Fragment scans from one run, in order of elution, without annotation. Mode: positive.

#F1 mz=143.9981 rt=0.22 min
Product m/z & rel. int. (%) \\
67.0574 & 1 \\
72.0830 & 2 \\
81.0470 & 1 \\
84.0462 & 1 \\
84.0824 & 20 \\
84.9606 & 17 \\
86.0987 & 22 \\
87.0459 & 100 \\
88.0489 & 6 \\
110.0723 & 2 \\
112.1162 & 2 \\
113.0320 & 2 \\
119.9198 & 4 \\
126.0397 & 1 \\

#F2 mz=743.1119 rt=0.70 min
Product m/z & rel. int. (%) \\
105.0713 & 13 \\
122.0608 & 3 \\
122.0960 & 17 \\
539.9998 & 3 \\
622.0292 & 100 \\
623.0330 & 13 \\
624.0393 & 4 \\
644.0090 & 17 \\

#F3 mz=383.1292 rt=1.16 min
Product m/z & rel. int. (%) \\
130.0669 & 3 \\
159.0931 & 8 \\
160.0970 & 2 \\
221.0140 & 34 \\
222.0175 & 6 \\
223.0298 & 100 \\
224.0329 & 10 \\
225.0271 & 46 \\
226.0381 & 4 \\
239.0256 & 15 \\
240.0269 & 2 \\
241.0396 & 19 \\
242.0393 & 4 \\
243.0401 & 7 \\
244.0448 & 2 \\
249.0177 & 2 \\

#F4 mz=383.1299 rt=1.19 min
Product m/z & rel. int. (%) \\
130.0677 & 1 \\
131.0689 & 1 \\
144.0824 & 1 \\
159.0930 & 9 \\
160.0944 & 1 \\
221.0151 & 30 \\
222.0129 & 2 \\
223.0293 & 100 \\
224.0337 & 8 \\
225.0275 & 33 \\
226.0310 & 3 \\
239.0248 & 16 \\
240.0275 & 2 \\
241.0384 & 22 \\
242.0414 & 3 \\
243.0382 & 8 \\
249.0202 & 1 \\

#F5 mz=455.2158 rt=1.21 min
Product m/z & rel. int. (%) \\
116.0733 & 12 \\
144.0782 & 5 \\
195.0779 & 92 \\
223.0728 & 100 \\
224.0720 & 13 \\
294.1440 & 7 \\
322.1378 & 5 \\

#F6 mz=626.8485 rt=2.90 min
Product m/z & rel. int. (%) \\
86.0987 & 25 \\
129.1032 & 46 \\
155.0823 & 20 \\
185.1659 & 100 \\
186.1251 & 28 \\
201.0875 & 18 \\
203.1031 & 58 \\
213.1619 & 70 \\
230.1132 & 37 \\
244.0940 & 18 \\
283.1774 & 71 \\
284.1871 & 20 \\
315.1306 & 21 \\
340.1997 & 59 \\
542.2935 & 29 \\
613.3295 & 27 \\
623.0308 & 28 \\
624.0309 & 62 \\

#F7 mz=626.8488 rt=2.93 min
Product m/z & rel. int. (%) \\
70.0664 & 5 \\
86.0995 & 5 \\
185.1662 & 8 \\
203.1007 & 7 \\
213.1614 & 7 \\
283.1782 & 9 \\
300.1546 & 6 \\
315.1324 & 8 \\
340.2017 & 9 \\
397.2091 & 8 \\
415.9713 & 6 \\
478.9987 & 6 \\
541.0099 & 10 \\
542.0029 & 11 \\
622.0371 & 8 \\
623.0310 & 30 \\
624.0317 & 100 \\
625.0334 & 12 \\

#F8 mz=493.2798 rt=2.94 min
Product m/z & rel. int. (%) \\
110.0735 & 10 \\
119.0509 & 8 \\
155.1182 & 23 \\
212.1764 & 8 \\
214.1922 & 6 \\
229.2045 & 18 \\
251.0688 & 22 \\
252.0815 & 5 \\
265.0873 & 82 \\
266.0941 & 15 \\
322.1522 & 6 \\
348.1601 & 6 \\
419.1942 & 9 \\
450.2398 & 6 \\
464.2524 & 14 \\
465.2556 & 7 \\
476.2561 & 6 \\
493.2796 & 100 \\

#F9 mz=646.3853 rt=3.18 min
Product m/z & rel. int. (%) \\
86.0980 & 24 \\
187.0720 & 33 \\
187.1456 & 12 \\
197.1310 & 17 \\
199.1821 & 88 \\
200.1857 & 15 \\
203.1032 & 19 \\
205.0827 & 17 \\
215.1396 & 21 \\
227.1765 & 100 \\
228.1803 & 10 \\
231.0985 & 31 \\
306.1308 & 21 \\
326.1732 & 13 \\
340.2591 & 14 \\
401.2043 & 13 \\
419.2107 & 8 \\
441.3060 & 13 \\

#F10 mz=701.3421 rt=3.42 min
Product m/z & rel. int. (%) \\
86.0987 & 18 \\
104.0539 & 23 \\
136.0765 & 9 \\
159.0596 & 19 \\
162.0567 & 9 \\
189.0704 & 14 \\
215.1405 & 12 \\
220.1343 & 34 \\
225.1619 & 9 \\
245.1875 & 14 \\
248.1296 & 21 \\
267.1167 & 32 \\
275.1409 & 11 \\
293.0957 & 100 \\
294.0979 & 17 \\
302.1518 & 9 \\
406.1800 & 21 \\
644.0082 & 8 \\

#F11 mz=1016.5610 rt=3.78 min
Product m/z & rel. int. (%) \\
229.0930 & 18 \\
344.1200 & 43 \\
457.2055 & 19 \\
540.2438 & 23 \\
541.2324 & 17 \\
558.2511 & 70 \\
636.2955 & 17 \\
653.3251 & 29 \\
654.3214 & 19 \\
671.3405 & 43 \\
754.3714 & 29 \\
755.3704 & 21 \\
772.3876 & 26 \\
867.4607 & 32 \\
868.4503 & 19 \\
885.4686 & 21 \\
886.4681 & 18 \\
1016.5595 & 100 \\

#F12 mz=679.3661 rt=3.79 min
Product m/z & rel. int. (%) \\
120.0817 & 25 \\
173.1291 & 100 \\
174.1327 & 17 \\
201.1252 & 67 \\
202.1277 & 10 \\
215.1053 & 16 \\
235.1098 & 42 \\
263.1009 & 21 \\
265.1559 & 29 \\
300.1878 & 9 \\
303.1740 & 8 \\
362.1736 & 15 \\
380.1853 & 8 \\
415.2234 & 26 \\
416.2224 & 9 \\
534.2933 & 7 \\
562.2894 & 11 \\
563.2822 & 7 \\

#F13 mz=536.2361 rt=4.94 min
Product m/z & rel. int. (%) \\
518.2303 & 5 \\
533.3461 & 5 \\
536.2333 & 100 \\

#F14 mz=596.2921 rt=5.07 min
Product m/z & rel. int. (%) \\
578.2807 & 11 \\
594.2764 & 9 \\
596.2906 & 100 \\

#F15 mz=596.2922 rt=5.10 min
Product m/z & rel. int. (%) \\
147.9997 & 1 \\
576.2706 & 3 \\
577.2774 & 1 \\
578.2791 & 9 \\
579.2849 & 3 \\
580.2964 & 2 \\
594.2764 & 17 \\
596.2935 & 100 \\

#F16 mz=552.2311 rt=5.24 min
Product m/z & rel. int. (%) \\
147.1153 & 7 \\
357.2793 & 7 \\
395.2263 & 57 \\
396.2275 & 15 \\
413.2364 & 100 \\
414.2396 & 27 \\
415.2418 & 9 \\
431.2500 & 36 \\
432.2537 & 9 \\
493.1949 & 66 \\
494.1994 & 21 \\
511.2011 & 77 \\
512.2108 & 24 \\
513.2112 & 9 \\
529.2139 & 69 \\
530.2139 & 20 \\
531.2115 & 10 \\
547.2227 & 29 \\

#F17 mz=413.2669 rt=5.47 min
Product m/z & rel. int. (%) \\
109.1014 & 2 \\
121.1001 & 3 \\
126.0211 & 3 \\
411.2510 & 15 \\
413.2654 & 100 \\

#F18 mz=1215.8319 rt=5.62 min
Product m/z & rel. int. (%) \\
435.2466 & 6 \\
436.2544 & 3 \\
465.2529 & 2 \\
819.5067 & 36 \\
820.5106 & 33 \\
821.4157 & 2 \\
821.5225 & 100 \\
822.4350 & 3 \\
822.5264 & 53 \\
823.5372 & 39 \\
824.5370 & 17 \\
825.5298 & 9 \\
826.5317 & 5 \\
827.5379 & 2 \\
837.5169 & 1 \\
838.5386 & 1 \\
1215.8217 & 1 \\

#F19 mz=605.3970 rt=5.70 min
Product m/z & rel. int. (%) \\
325.2534 & 30 \\
371.2572 & 23 \\
372.2624 & 10 \\
400.2404 & 9 \\
408.2423 & 90 \\
408.7461 & 45 \\
409.2485 & 28 \\
409.7486 & 12 \\
411.2520 & 9 \\
417.2487 & 34 \\
417.7483 & 25 \\
418.2512 & 17 \\
426.2534 & 100 \\
426.7540 & 68 \\
427.2161 & 29 \\
427.2550 & 21 \\
428.2279 & 9 \\
445.2282 & 43 \\

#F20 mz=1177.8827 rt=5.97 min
Product m/z & rel. int. (%) \\
339.2694 & 6 \\
340.2725 & 1 \\
357.2799 & 100 \\
358.2830 & 26 \\
359.2864 & 4 \\
375.2901 & 19 \\
376.2936 & 5 \\
393.3005 & 2 \\
767.5810 & 3 \\
768.5858 & 2 \\
785.5920 & 16 \\
786.5953 & 9 \\
787.5988 & 2 \\

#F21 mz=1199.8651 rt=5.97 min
Product m/z & rel. int. (%) \\
357.2801 & 3 \\
358.2833 & 1 \\
413.2671 & 4 \\
415.2828 & 100 \\
416.2862 & 26 \\
417.2892 & 4 \\
433.2934 & 15 \\
434.2968 & 3 \\
608.4187 & 2 \\
608.9219 & 2 \\
807.5739 & 18 \\
808.5769 & 9 \\
809.5803 & 3 \\
823.5392 & 1 \\

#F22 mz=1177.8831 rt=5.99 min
Product m/z & rel. int. (%) \\
339.2695 & 7 \\
340.2734 & 2 \\
355.2648 & 2 \\
357.2799 & 100 \\
358.2832 & 26 \\
359.2867 & 4 \\
373.2743 & 3 \\
375.2904 & 17 \\
376.2941 & 5 \\
393.3005 & 2 \\
767.5809 & 2 \\
768.5856 & 1 \\
783.5762 & 2 \\
784.5803 & 1 \\
785.5922 & 12 \\
786.5957 & 6 \\
787.5988 & 2 \\

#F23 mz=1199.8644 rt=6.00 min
Product m/z & rel. int. (%) \\
357.2802 & 2 \\
413.2671 & 90 \\
414.2706 & 29 \\
415.2826 & 100 \\
416.2860 & 27 \\
417.2891 & 4 \\
433.2937 & 14 \\
434.2957 & 4 \\
607.9139 & 1 \\
608.4164 & 1 \\
608.9186 & 1 \\
805.5552 & 3 \\
806.5573 & 2 \\
807.5730 & 14 \\
808.5773 & 8 \\
809.5808 & 2 \\

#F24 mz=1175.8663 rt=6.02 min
Product m/z & rel. int. (%) \\
243.2117 & 1 \\
337.2551 & 2 \\
339.2691 & 8 \\
340.2767 & 2 \\
355.2645 & 12 \\
356.2687 & 3 \\
357.2795 & 100 \\
358.2822 & 25 \\
359.2872 & 3 \\
373.2744 & 20 \\
374.2778 & 6 \\
375.2899 & 13 \\
376.2960 & 3 \\
765.5633 & 2 \\
783.5727 & 8 \\
784.5756 & 4 \\
785.5914 & 4 \\
786.5984 & 2 \\

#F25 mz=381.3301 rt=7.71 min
Product m/z & rel. int. (%) \\
111.0385 & 13 \\
127.0318 & 5 \\
129.0492 & 29 \\
145.0456 & 17 \\
347.2805 & 5 \\
363.3157 & 19 \\
381.3301 & 100 \\

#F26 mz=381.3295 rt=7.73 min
Product m/z & rel. int. (%) \\
111.0388 & 17 \\
113.0174 & 5 \\
127.0326 & 8 \\
129.0485 & 30 \\
131.0286 & 5 \\
145.0438 & 21 \\
345.2710 & 3 \\
347.2874 & 9 \\
348.2883 & 4 \\
363.3204 & 20 \\
364.3261 & 8 \\
365.2957 & 3 \\
381.3294 & 100 \\

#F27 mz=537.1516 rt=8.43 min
Product m/z & rel. int. (%) \\
73.0491 & 9 \\
207.0326 & 15 \\
223.0634 & 39 \\
224.0661 & 8 \\
225.0432 & 40 \\
266.9995 & 33 \\
268.0002 & 9 \\
281.0511 & 24 \\
285.0078 & 64 \\
286.0086 & 14 \\
287.0089 & 9 \\
299.0629 & 38 \\
300.0635 & 17 \\
301.0652 & 8 \\
355.0714 & 100 \\
356.0686 & 27 \\
357.0691 & 19 \\
371.1030 & 11 \\

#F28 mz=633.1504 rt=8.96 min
Product m/z & rel. int. (%) \\
223.0615 & 5 \\
224.0640 & 4 \\
225.0444 & 6 \\
268.9898 & 3 \\
281.0489 & 4 \\
287.0045 & 5 \\
299.0641 & 11 \\
300.0627 & 3 \\
301.0558 & 5 \\
342.0210 & 3 \\
357.0673 & 15 \\
358.0695 & 4 \\
361.0239 & 6 \\
603.8506 & 3 \\
633.1506 & 100 \\

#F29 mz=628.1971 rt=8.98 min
Product m/z & rel. int. (%) \\
149.0461 & 9 \\
223.0644 & 47 \\
224.0658 & 10 \\
225.0440 & 19 \\
266.9990 & 11 \\
281.0520 & 18 \\
285.0108 & 37 \\
299.0616 & 37 \\
300.0614 & 7 \\
341.0196 & 9 \\
355.0699 & 100 \\
356.0715 & 37 \\
357.0668 & 20 \\
359.0288 & 18 \\
360.0326 & 8 \\
371.1017 & 13 \\
372.1030 & 10 \\
429.0915 & 8 \\

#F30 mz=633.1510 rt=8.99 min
Product m/z & rel. int. (%) \\
167.0563 & 2 \\
223.0651 & 8 \\
224.0649 & 2 \\
225.0485 & 4 \\
226.0436 & 2 \\
266.9967 & 3 \\
281.0531 & 3 \\
285.0101 & 3 \\
287.0085 & 2 \\
299.0657 & 3 \\
301.0607 & 5 \\
355.0710 & 5 \\
356.0702 & 7 \\
357.0691 & 10 \\
358.0707 & 4 \\
361.0240 & 3 \\
373.0960 & 3 \\
633.1502 & 100 \\

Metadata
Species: Acinonyx jubatus
Acquired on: maXis
Preparation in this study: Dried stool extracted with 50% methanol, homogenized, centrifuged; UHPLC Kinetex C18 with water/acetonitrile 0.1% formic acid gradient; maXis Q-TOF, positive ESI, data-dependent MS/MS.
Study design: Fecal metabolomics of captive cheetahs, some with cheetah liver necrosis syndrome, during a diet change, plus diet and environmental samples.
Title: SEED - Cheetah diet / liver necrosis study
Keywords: cheetah, liver, diet, food, fecal
